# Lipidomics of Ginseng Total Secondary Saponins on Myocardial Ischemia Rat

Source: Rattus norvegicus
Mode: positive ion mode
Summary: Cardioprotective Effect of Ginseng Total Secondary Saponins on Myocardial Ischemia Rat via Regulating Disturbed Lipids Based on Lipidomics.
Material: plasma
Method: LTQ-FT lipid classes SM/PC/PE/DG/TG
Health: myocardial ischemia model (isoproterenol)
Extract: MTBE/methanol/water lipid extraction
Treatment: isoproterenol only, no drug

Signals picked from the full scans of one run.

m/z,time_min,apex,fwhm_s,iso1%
703.499,21.79,3.7e3,5,-
429.240,21.84,5.5e3,12,-
815.492,21.95,5.8e3,7,-
454.293,22.05,6.0e3,23,-
426.218,22.08,5.6e3,24,-
703.500,22.14,4.8e3,16,-
622.577,22.21,3.4e3,9,-
815.491,22.24,5.2e3,24,-
759.572,22.24,3.8e3,4,-
403.233,22.29,6.0e3,13,-
804.546,22.30,4.1e3,11,-
782.569,22.30,3.1e3,6,-
414.270,22.35,3.4e3,9,-
426.218,22.51,5.8e3,12,-
589.413,22.53,2.7e3,5,-
804.546,22.54,4.3e3,7,-
454.293,22.56,4.5e3,20,-
414.269,22.56,3.5e3,5,-
703.500,22.62,4.3e3,9,-
622.576,22.64,5.5e3,6,-
441.189,22.72,5.2e3,75,-
429.240,22.74,5.6e3,31,-
804.546,22.74,4.9e3,12,-
815.492,22.77,3.6e3,17,-
567.431,22.82,3.8e3,17,-
759.572,22.88,4.9e3,13,-
872.770,22.90,4.2e3,14,-
703.500,22.98,4.8e3,14,-
454.293,22.99,4.4e3,8,-
622.576,23.06,5.1e3,13,-
679.489,23.17,5.7e3,17,-
454.293,23.20,6.5e3,4,-
403.233,23.22,6.2e3,26,-
441.188,23.25,4.9e3,18,-
920.771,23.25,4.0e3,5,-
804.546,23.49,5.5e3,19,-
872.771,23.54,4.8e3,18,-
679.490,23.54,3.8e3,11,-
815.493,23.62,4.5e3,17,-
403.232,23.63,6.6e3,19,-
782.569,23.73,3.7e3,12,-
679.490,23.81,3.9e3,13,-
759.573,23.86,3.9e3,7,-
403.233,23.89,5.0e3,8,-
